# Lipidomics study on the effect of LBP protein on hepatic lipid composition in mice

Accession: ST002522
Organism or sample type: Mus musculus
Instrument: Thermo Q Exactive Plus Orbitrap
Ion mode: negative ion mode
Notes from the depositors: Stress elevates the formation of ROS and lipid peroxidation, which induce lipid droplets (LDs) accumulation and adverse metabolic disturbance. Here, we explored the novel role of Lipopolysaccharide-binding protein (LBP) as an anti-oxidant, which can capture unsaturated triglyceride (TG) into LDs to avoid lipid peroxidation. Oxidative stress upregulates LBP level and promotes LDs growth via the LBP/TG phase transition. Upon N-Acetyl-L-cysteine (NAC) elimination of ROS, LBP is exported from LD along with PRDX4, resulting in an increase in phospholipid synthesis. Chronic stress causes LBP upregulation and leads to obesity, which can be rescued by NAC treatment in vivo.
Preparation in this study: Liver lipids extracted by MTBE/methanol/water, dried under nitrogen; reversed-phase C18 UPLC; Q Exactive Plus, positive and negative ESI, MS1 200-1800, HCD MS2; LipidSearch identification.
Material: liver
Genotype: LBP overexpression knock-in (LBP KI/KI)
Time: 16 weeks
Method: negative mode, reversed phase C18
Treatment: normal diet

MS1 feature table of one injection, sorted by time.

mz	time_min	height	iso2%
266.019	15.42	5.0e4	-
746.483	15.42	4.9e4	-
1555.914	15.42	4.8e4	-
403.261	15.42	4.7e4	-
248.055	15.42	4.3e4	-
295.189	15.42	4.3e4	-
1741.885	15.42	4.0e4	-
215.031	15.42	3.7e4	-
249.148	15.42	3.7e4	-
448.636	15.44	1.2e5	-
1673.898	15.44	9.4e4	-
1599.890	15.44	6.5e4	-
215.063	15.44	5.9e4	-
214.949	15.44	5.1e4	-
523.086	15.44	4.9e4	-
502.134	15.44	4.8e4	-
362.734	15.44	4.5e4	-
253.143	15.44	4.3e4	-
289.883	15.44	4.3e4	-
324.252	15.44	4.2e4	-
344.711	15.44	4.2e4	-
292.043	15.44	4.1e4	-
255.820	15.44	3.9e4	-
223.132	15.44	3.8e4	-
572.175	15.46	5.7e4	-
255.122	15.46	5.2e4	-
270.799	15.46	5.0e4	-
223.026	15.46	4.8e4	-
878.660	15.46	4.7e4	-
225.148	15.46	4.5e4	-
486.349	15.48	7.6e4	-
404.927	15.48	5.3e4	-
221.153	15.48	4.9e4	-
253.106	15.48	4.0e4	-
296.229	15.48	3.9e4	-
253.179	15.51	4.7e4	-
443.828	15.51	4.6e4	-
336.892	15.51	4.3e4	-
284.193	15.51	3.8e4	-
1495.953	15.53	1.6e5	71
